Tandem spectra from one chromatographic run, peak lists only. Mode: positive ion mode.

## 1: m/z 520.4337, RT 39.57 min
strong (>30%): 475.4272 502.5161 503.4787 504.2151
medium (5-30%): 155.1525 167.1461 281.1133 282.2199 287.1739 372.4483 388.2133 390.3380 403.4634 427.8442 429.3919 447.4903 457.3604 462.3643 474.4812 501.8391 512.0369
weak (<5%): 138.9834 239.2249 334.3167 339.3536 380.3563 415.1127 445.3102

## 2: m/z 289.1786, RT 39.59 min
strong (>30%): 271.2130
medium (5-30%): 163.1358 171.1180 179.1755 191.1627 193.2431 227.1938 229.1149 231.1431 244.2167 245.1836 247.1479 257.2769 260.1561 272.1872 273.0727
weak (<5%): 97.0296 109.0731 110.0871 121.0829 139.0616 155.1393 172.9753 205.2550 211.1371 218.9675 233.2527 261.0964

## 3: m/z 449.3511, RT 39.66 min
strong (>30%): 141.1013 142.1074 289.2279 290.2224 291.1623
medium (5-30%): 86.0620 99.1081 100.0726 143.1317 308.2300 309.1972 431.3710
weak (<5%): 149.1182 150.0749 151.0266 307.2211 432.2996 433.1314

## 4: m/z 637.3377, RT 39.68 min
strong (>30%): 375.1379 431.2240
medium (5-30%): 297.1156 353.1954 367.2406 432.1667 581.3145
weak (<5%): 215.1013 229.0978 281.1478 285.1701 311.1570 319.1185 337.2904 385.2633 417.1907 619.5320

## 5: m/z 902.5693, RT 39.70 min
strong (>30%): 817.6504
medium (5-30%): 286.9562 455.4454 456.2985 469.4026 470.4193 603.7485 717.5966 791.6119 815.5864 816.6304 818.7280 842.5404 843.4171 844.7500 884.6029 886.0007
weak (<5%): 564.3929 590.7539 600.0498 601.5547 604.5896 625.8755 642.7072 683.5522 735.7992 852.6891 867.7324

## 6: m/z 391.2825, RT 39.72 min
strong (>30%): 113.0760 148.9831 279.1335
medium (5-30%): 167.0296 260.9789 373.3639
weak (<5%): 233.0792 278.2808 279.9008

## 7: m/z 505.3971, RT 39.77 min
strong (>30%): 460.4016 487.4987 488.4787
medium (5-30%): 281.0920 283.1472 313.1386 407.3552 417.1043 441.5044 447.2578 459.0051 469.5556 486.4927
weak (<5%): 147.1163 151.1344 179.0910 193.0310 221.1490 282.2794 365.3530 375.1124 388.2752 391.4416 414.9875 427.2016 445.3518 448.0890 461.3123

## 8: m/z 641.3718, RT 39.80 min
strong (>30%): 194.9940
medium (5-30%): 341.3505 577.5101 578.6016 596.4646 623.6617
weak (<5%): 213.0970 339.3661 353.2902 381.3113 455.4219 456.3523 469.4742 560.5641 583.4540 612.8915 622.5258 624.4313 632.1131

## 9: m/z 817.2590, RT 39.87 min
strong (>30%): 184.0723 198.9732
medium (5-30%): 185.0758 195.0014 216.9837 513.2590 535.2391
weak (<5%): 124.9995 193.0364 266.2849 325.2101 327.2257 461.2062 515.2708 537.2524 743.4630 799.4727

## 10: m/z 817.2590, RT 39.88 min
strong (>30%): 183.9931 198.9037 535.3344 599.5560 600.5241 631.6708 632.6227 645.5419 799.6361
medium (5-30%): 185.0059 194.9893 327.2158 429.3301 477.4715 513.3455 537.4043 583.5861 623.4900 624.6259 641.4846 663.6382 675.5796 676.6094 743.5892 757.6791 771.6794 781.8119 798.6548

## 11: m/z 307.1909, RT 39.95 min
strong (>30%): 148.9635 289.1587
medium (5-30%): 99.0768 141.0751 166.9934
weak (<5%): 247.1718 265.2565 271.2974

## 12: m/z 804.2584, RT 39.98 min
strong (>30%): 281.0253 355.0695 371.0742 429.1097 445.1364 503.1033 619.6172 741.1219
medium (5-30%): 184.1018 223.1016 267.0021 297.1600 341.0750 519.1797 609.6844 632.7025 663.6860 745.6920 761.6769 785.6570 786.6350
weak (<5%): 185.0530 206.9882 389.1260 520.3998 605.6333 631.7179 744.7430

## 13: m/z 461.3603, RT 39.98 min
strong (>30%): 149.0226
medium (5-30%): 154.1587 167.0331 341.3018
weak (<5%): 100.1114 140.8412 167.9585 173.1308 174.9133 195.0016 197.8518 231.8765 381.3033 447.3402

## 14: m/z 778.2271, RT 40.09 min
strong (>30%): 183.9876 361.2962 418.2372 743.0563 760.6324
medium (5-30%): 431.0774 504.1624 505.1709 583.6146 637.5065
weak (<5%): 267.1501 281.0725 282.0438 298.1025 355.1098 371.2726 372.1901 373.1907 420.3736 429.1067 445.2285 447.1727 492.3516 503.2744 521.2279 538.3746 593.5834 759.8971

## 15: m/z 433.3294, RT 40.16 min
strong (>30%): 127.0571 141.0307 275.0705 289.0692
medium (5-30%): 85.0830 99.0449 148.9258 293.0884 307.1596 320.8757 322.8583 415.3410
weak (<5%): 209.0468 210.8991 273.2051 279.1534 287.9284 313.3454 318.9347 321.8690 388.2113 416.3144

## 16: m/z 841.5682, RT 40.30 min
strong (>30%): 625.5447 657.6144
medium (5-30%): 650.6261 655.6214 656.6422 671.6160 824.0613 824.8162 825.6809
weak (<5%): 184.0653 198.9959 603.5940 622.6046 658.6775 701.6621 743.7753 755.6401 757.7101 768.5391 779.6965 782.6589 784.5663

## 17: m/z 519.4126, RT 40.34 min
strong (>30%): 474.2133 501.3951 502.4713
medium (5-30%): 165.0913 235.1821 253.2615 281.1510 299.0725 313.2672 330.2413 341.1736 352.2732 377.9096 431.3338 445.3806 446.3055 456.3551 459.4427 460.5172 461.4007 463.5090 483.5429 484.5301 491.3589 503.2542 510.0188
weak (<5%): 157.0533 357.3141

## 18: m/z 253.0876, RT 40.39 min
strong (>30%): 195.0338 211.0085 235.1590
medium (5-30%): 151.0758 168.9828 193.1385 207.2619 217.1958 236.1604
weak (<5%): 109.1083 111.1312 123.1300 135.1601 143.1387 155.0636 171.0487 175.1538 189.2027 197.1303 199.2358 211.9096 225.2597

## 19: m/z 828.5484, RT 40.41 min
strong (>30%): 184.0087 810.6395
medium (5-30%): 385.3310 444.2962 643.6561 741.4915 769.5710 811.6285
weak (<5%): 518.4836 544.3921 587.4783 588.4491 629.8598 642.9989 669.7000 670.5201 672.6713 687.6997 765.1932 767.5364 768.7119 785.5667 792.3976 809.7032

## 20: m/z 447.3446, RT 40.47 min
strong (>30%): 141.0469 289.0543
medium (5-30%): 85.0986 99.0810 148.9766 307.1456
weak (<5%): 289.7566

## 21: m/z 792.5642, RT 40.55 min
strong (>30%): 575.5240 607.5927
medium (5-30%): 437.1818 463.2393 651.5690 792.5748
weak (<5%): 605.5571 606.5957 608.3279 621.5297 729.2778 774.6345 775.5481

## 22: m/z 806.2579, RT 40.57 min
strong (>30%): 184.0125 341.2724 385.2568 621.5554 787.6505 788.5977
medium (5-30%): 293.1794 311.2518 342.3067 371.1469 386.3044 388.3060 418.2733 419.3231 431.1460 444.2623 445.2556 477.2675 503.1446 505.1701 610.6459 620.5933 651.6334 665.6527 719.4872 743.3368 746.6450 747.6115

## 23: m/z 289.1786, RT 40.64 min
strong (>30%): 271.2091
medium (5-30%): 89.0418 107.0990 123.0091 154.0759 171.1417 173.0332 177.2139 189.1408 191.1391 193.2392 196.9709 203.1168 219.1699 226.1395 228.2214 229.0096 230.0312 243.1877 244.2405 245.2923 247.1775 253.1953 254.1800 256.2668 257.2019 261.1495 272.2187

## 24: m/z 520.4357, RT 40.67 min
strong (>30%): 503.4344 504.3858
medium (5-30%): 123.1417 347.3851 363.3060 385.4024 420.9945 429.2015 440.3576 447.3692 458.4181 461.3811 462.6523 463.4865 475.4953 476.3771 485.5225 505.4117
weak (<5%): 184.1308 195.0898 264.2648 313.2673 327.1198 391.1918 405.3073 409.1862 431.4537 448.2228

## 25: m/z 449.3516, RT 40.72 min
strong (>30%): 141.0458 142.0936 289.1301 290.1709 291.1237
medium (5-30%): 85.0751 99.0635 100.1359 143.0836 148.9716 149.9681 308.2314 309.1603 431.4474
weak (<5%): 307.1519 389.3138 392.9630 404.1139 430.5013

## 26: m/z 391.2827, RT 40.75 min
strong (>30%): 113.0829 148.9811 279.1255
medium (5-30%): 166.9792 261.0251 373.2905

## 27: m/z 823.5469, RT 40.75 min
strong (>30%): 184.0724 222.0126 305.9792 341.3036 385.2727
medium (5-30%): 104.1067 120.9657 185.0758 206.0542 223.0159 269.2243 293.2258 311.2357 646.4519
weak (<5%): 102.0905 129.0546 135.1169 146.9809 325.2698 367.2615 403.2813 525.2972 538.4611 566.4188 602.5149 624.4945 638.5092 688.6945

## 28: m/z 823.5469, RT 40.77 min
strong (>30%): 385.2849 638.6450 805.6367
medium (5-30%): 184.0929 222.0739 293.2669 305.9583 311.2654 340.3011 341.3273 342.1771 403.4848 465.3790 477.4411 637.7112 651.7048 721.5991 722.6318 763.6122 764.6404 787.6156 804.7234 806.5813
weak (<5%): 628.7005 629.3832 639.5909 765.6617 788.7316

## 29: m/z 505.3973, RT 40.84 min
strong (>30%): 460.3827 487.4146
medium (5-30%): 155.0972 281.2365 283.0869 407.2704 417.0243 445.2326 448.1732 457.2583 459.3115 470.1123 477.5183 488.3879 489.1780 490.1643
weak (<5%): 194.9880 235.0737 303.1298 313.1922 331.2497 342.0550 349.0987 361.2823 401.4118 442.2758 446.2789 461.4759

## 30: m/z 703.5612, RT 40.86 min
strong (>30%): 183.9876 184.9733
medium (5-30%): 185.9710 685.5950

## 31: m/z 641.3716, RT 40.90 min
strong (>30%): 194.9726 623.5740
medium (5-30%): 354.3612 517.4377 578.4972 596.6222 624.5821
weak (<5%): 179.1327 185.1129 193.8533 195.7834 254.1492 283.3416 353.3715 355.9371 455.3711 456.2867 465.4890 518.4806 520.3629 541.4722 559.6256 564.2380 577.5705 582.1741 583.4576 609.7526 622.5851

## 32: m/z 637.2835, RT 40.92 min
strong (>30%): 449.1614 581.2797
medium (5-30%): 311.0600 313.1567 327.2957 367.2011 369.1427 375.0537 393.0312 431.1624 450.1635 525.1944 619.4989
weak (<5%): 159.0358 197.0117 215.0880 222.9782 239.0432 257.0245 329.1901 335.1572 336.9936 469.2488 573.7401 582.2812 591.7133 618.5335 620.5051

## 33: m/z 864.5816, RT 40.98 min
strong (>30%): 258.0585 607.5911 679.7217 724.6144 832.5792 846.6066
medium (5-30%): 385.2750 400.4053 480.3122 536.0479 580.1774 591.5850 601.6410 700.6328 723.6720 763.5427 766.8120 777.6122 779.5413 801.2633 804.5780 805.7087 806.7338 819.6375 828.8851 829.8014 831.2007 847.7347

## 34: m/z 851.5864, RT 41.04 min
strong (>30%): 607.5990 851.5983
medium (5-30%): 324.2865 385.2820 496.3635 566.3445 806.6499
weak (<5%): 788.7169 792.7710 793.7880 805.7394 833.7332

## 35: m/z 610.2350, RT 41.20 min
strong (>30%): 104.1067 184.0724 355.0684
medium (5-30%): 105.1101 149.0442 185.0759 221.0832 239.0937 281.0500 285.0084 299.0601 400.9830 415.0350 418.9940 591.4552
weak (<5%): 167.0544 186.0765 266.9974 344.9745 592.4592

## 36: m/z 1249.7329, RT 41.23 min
strong (>30%): 884.7633
medium (5-30%): 885.7384 1087.8800

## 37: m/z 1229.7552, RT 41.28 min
strong (>30%): 938.7699
medium (5-30%): 463.2736 700.7327 709.7477 714.6031 717.7206 824.6648 828.0083 874.7850 931.8538 945.7177 1121.8143 1154.5563 1167.8342 1169.8500 1197.8677
weak (<5%): 291.1978 579.5250 638.4049

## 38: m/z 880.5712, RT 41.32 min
strong (>30%): 183.9910
medium (5-30%): 185.0693 793.5797 862.8539
weak (<5%): 186.1024 569.4853 575.6323 695.5242 759.6141 782.7321 820.7991

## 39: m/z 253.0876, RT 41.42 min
strong (>30%): 195.0427 211.0298 235.2322
medium (5-30%): 123.1360 151.0617 168.9798 193.0416 197.1550 207.2079 217.1477 225.2335
weak (<5%): 125.1324 137.1411 141.1350 147.1324 153.1547 155.1237 161.1058 177.0487 179.2102 189.2060 216.2555

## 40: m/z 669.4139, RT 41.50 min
strong (>30%): 432.2381 564.1771 611.4590 613.3879 624.4249 651.5928
medium (5-30%): 283.2024 367.2443 416.1822 431.1704 474.2293 484.4782 504.1318 539.4042 557.3164 563.3392 567.4336 568.7697 571.5804 581.4544 588.6555 595.3955 597.4386 605.7172 606.5921 610.4911 650.7740 652.4599

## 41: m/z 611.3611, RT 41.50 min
strong (>30%): 500.2410
medium (5-30%): 443.1752 444.1782 499.2375 556.3028
weak (<5%): 355.0685 357.0662 555.2998

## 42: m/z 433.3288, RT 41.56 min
strong (>30%): 127.0788 141.0711 275.0808 289.0694 320.9633
medium (5-30%): 85.1039 99.1143 149.0237 293.1476 307.1915 318.9712 322.9294 415.3702 416.2927
weak (<5%): 167.0725 210.9586 269.1148 275.9962 289.9619 370.2972 375.3659 388.2549 414.4649

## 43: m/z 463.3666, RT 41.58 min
strong (>30%): 141.0342 142.0471 156.0494 290.1172 291.0740 304.1174 305.1088 445.3740 446.2065
medium (5-30%): 85.0795 86.1030 99.1189 100.1362 143.0491 154.9951 157.0290 184.0495 289.0773 303.1143 307.2264 308.1428 309.2044 322.2737 323.2278 333.1896 351.1531 399.2045 427.4893

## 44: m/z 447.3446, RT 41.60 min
strong (>30%): 141.0566 289.0695
medium (5-30%): 85.0904 99.1074 148.9378 307.1607
weak (<5%): 287.9576 289.6818

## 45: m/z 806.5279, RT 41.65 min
strong (>30%): 184.0095 589.5657 607.5471 621.6658 788.6216
medium (5-30%): 185.1105 194.9730 341.3512 342.3624 385.2778 386.2795 505.2025 515.5891 533.5010 566.4392 611.6632 625.6233 661.5251 665.6581 687.6477 694.5812 701.6301 705.5522 719.5212 724.6437 743.3600 747.6084 787.6613

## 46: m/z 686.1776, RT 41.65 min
strong (>30%): 285.0082 299.0601 355.0680 359.0265 361.0245
medium (5-30%): 149.0440 184.0722 221.0840 223.0630 225.0418 239.0919 281.0499 287.0057 341.0155 342.0121 343.0139 356.0725 357.0661 360.0279 429.0832 431.0892
weak (<5%): 138.0535 163.1099 185.0759 186.0774 266.9961 402.9797 472.2213

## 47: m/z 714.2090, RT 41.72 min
strong (>30%): 211.0094 265.2325 303.3149 375.2530 393.2680 449.3188 577.5881 578.5950
medium (5-30%): 154.9347 239.2279 247.2881 266.1832 285.2864 295.3389 304.2678 321.2770 355.0641 371.1799 376.3259 394.2377 401.2957 419.3487 420.3209 450.4263 457.2979 475.3330 657.5463 669.3668

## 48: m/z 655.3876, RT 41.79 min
strong (>30%): 194.9808 592.6393 599.4263 637.0147 637.7831
medium (5-30%): 161.0605 205.1952 297.3215 313.2987 325.3807 343.3499 367.3284 371.3776 456.2886 470.4254 523.5946 543.3383 556.5049 561.1761 567.4686 574.6469 581.5500 595.5366 597.5115 610.6847 611.6203 619.9026 638.7762

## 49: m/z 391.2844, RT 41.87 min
strong (>30%): 113.0853 148.9473 279.1126
medium (5-30%): 71.0982 166.9805 261.0885 373.3489
weak (<5%): 265.0137 289.2201 346.2673

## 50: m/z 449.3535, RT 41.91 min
strong (>30%): 141.0921 142.0635 289.1575 290.1111 291.0974
medium (5-30%): 86.1232 99.0674 143.0628 148.9823 150.0427 307.1481 308.1907 309.2155 404.2217 431.2321
weak (<5%): 151.0154 165.0939 287.2111 288.2894 295.2433 313.2656 386.3208 387.4746 389.2029 391.2695 432.3000 433.1705

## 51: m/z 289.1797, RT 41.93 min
strong (>30%): 106.1320 271.1489
medium (5-30%): 107.1222 167.0826 179.1935 203.1959 205.1312 209.1330 217.1868 225.2206 231.1823 247.1936 253.0707 257.2624 272.1110 273.0271
weak (<5%): 114.1447 133.0169 141.1079 165.1575 170.0628 199.1232 213.2604 226.0249 227.2420 241.8782 243.2469 254.1219

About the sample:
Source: Mus musculus
Acquired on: LTQ Orbitrap Velos Pro
Study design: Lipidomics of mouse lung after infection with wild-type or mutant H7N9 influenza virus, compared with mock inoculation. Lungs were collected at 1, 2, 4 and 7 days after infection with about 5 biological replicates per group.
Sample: time: 7 days; material: lung; method: lipidomics LC-MS/MS positive mode, LTQ Orbitrap Velos Pro
Project: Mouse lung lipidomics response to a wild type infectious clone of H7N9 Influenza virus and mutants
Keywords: omics, lipidomics, H7N9
